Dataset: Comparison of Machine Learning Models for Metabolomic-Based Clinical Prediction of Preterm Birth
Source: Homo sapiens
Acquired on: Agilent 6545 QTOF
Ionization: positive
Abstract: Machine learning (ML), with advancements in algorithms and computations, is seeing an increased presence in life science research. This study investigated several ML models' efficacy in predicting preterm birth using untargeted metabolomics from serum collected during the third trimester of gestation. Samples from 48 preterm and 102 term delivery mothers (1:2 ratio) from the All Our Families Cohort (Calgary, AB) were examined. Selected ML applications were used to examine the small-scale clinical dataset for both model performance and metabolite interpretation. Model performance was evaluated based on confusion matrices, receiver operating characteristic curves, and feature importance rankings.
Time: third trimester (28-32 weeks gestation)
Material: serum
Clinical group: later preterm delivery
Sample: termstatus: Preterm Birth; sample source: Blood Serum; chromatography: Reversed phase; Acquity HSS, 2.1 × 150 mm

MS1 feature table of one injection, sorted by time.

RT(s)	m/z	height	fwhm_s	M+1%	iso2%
258	552.315	1.6e3	6	-	-
258	668.365	8.1e2	25	50	-
258	254.175	8.0e2	4	-	-
258	723.403	7.9e2	17	-	-
258	267.173	6.5e2	12	-	-
259	363.198	3.2e3	4	-	-
259	175.034	2.4e3	7	-	-
259	574.358	1.0e3	4	-	-
259	227.103	2.7e3	3	22	-
259	453.208	1.9e3	3	20	-
259	109.101	1.2e3	4	-	-
259	671.271	3.6e3	3	24	-
259	922.523	2.9e3	9	-	-
259	505.222	1.2e3	3	-	-
260	456.249	1.5e3	5	31	-
260	165.102	1.1e3	3	-	-
260	196.050	2.1e3	3	-	-
260	176.065	1.8e3	4	-	-
260	386.204	1.4e3	3	-	-
261	214.105	1.8e3	4	-	-
261	283.115	1.1e3	14	-	-
261	125.071	1.1e3	3	-	-
261	263.150	9.4e2	3	-	-
261	211.133	7.6e2	4	-	-
261	198.047	7.6e2	3	-	-
261	880.503	7.2e2	12	-	-
261	923.526	1.3e3	13	29	-
261	430.747	5.9e2	13	-	-
261	400.219	1.3e3	15	-	-
261	247.142	1.2e3	3	-	-
261	779.432	7.1e2	24	-	-
262	862.496	2.7e3	11	24	-
262	825.469	5.9e2	19	42	-
262	139.076	3.9e3	6	-	-
262	114.092	1.9e3	4	-	-
262	583.309	8.0e2	8	-	-
262	441.739	6.0e2	12	60	-
262	217.098	8.8e2	4	-	-
263	248.126	1.9e3	3	-	-
263	620.340	9.4e2	16	-	-
263	303.141	2.5e3	7	13	-
263	781.444	2.2e3	16	38	13
263	333.150	6.7e2	4	-	-
263	817.463	6.5e2	16	-	-
263	701.318	1.2e3	3	29	-
264	293.084	3.4e3	3	8	-
264	207.063	1.5e3	22	-	-
264	419.757	1.3e3	12	48	-
264	173.108	9.2e2	4	-	-
264	721.389	8.9e2	6	42	-
264	227.089	2.6e3	3	-	-
264	816.460	1.3e3	14	-	-
264	876.490	1.1e3	25	-	-
264	429.232	9.6e2	3	-	-
264	161.058	7.3e2	4	-	-
264	486.783	6.6e2	12	-	-
264	239.089	3.3e3	5	16	-
264	235.071	1.7e3	3	-	-
264	475.291	1.5e3	13	-	-
264	377.178	7.2e2	4	-	-
264	427.754	7.1e2	12	-	-
264	234.094	5.9e2	3	-	-
265	269.185	1.0e3	3	-	-
265	506.277	9.6e2	13	32	-
265	497.774	7.8e2	11	-	-
265	330.227	6.3e2	5	-	-
265	230.084	4.6e3	3	28	-
265	303.166	1.1e3	13	-	-
265	380.253	9.1e2	3	-	-
266	183.102	3.5e3	4	13	-
266	225.073	2.5e3	5	-	-
266	69.070	8.3e2	3	-	-
266	300.180	6.2e2	4	-	-
266	238.112	1.4e3	4	-	-
266	192.099	1.3e3	3	-	-
266	169.120	1.0e3	3	-	-
266	358.221	6.6e2	3	-	-
266	271.115	5.9e2	5	-	-
266	892.512	1.7e3	14	-	-
266	663.382	1.1e3	10	-	-
267	749.382	2.4e3	3	32	-
267	746.419	1.5e3	9	53	17
267	269.099	1.1e3	3	-	-
267	486.281	1.1e3	11	-	-
267	715.297	6.8e2	3	-	-
267	990.568	2.1e3	12	-	-
267	347.160	1.0e3	3	-	-
267	275.137	4.7e3	3	13	-
267	209.115	1.0e3	5	-	-
267	475.792	8.0e2	12	-	-
268	193.084	3.4e3	5	13	-
268	973.563	2.0e3	12	25	-
268	566.238	6.7e2	3	-	-
268	249.118	4.0e3	3	25	-
268	549.248	3.0e3	3	22	-
268	497.234	2.8e3	3	22	-
268	460.238	2.5e3	3	-	-
268	487.175	1.7e3	3	-	-
268	257.100	1.3e3	6	-	-
268	543.231	8.7e2	3	-	-
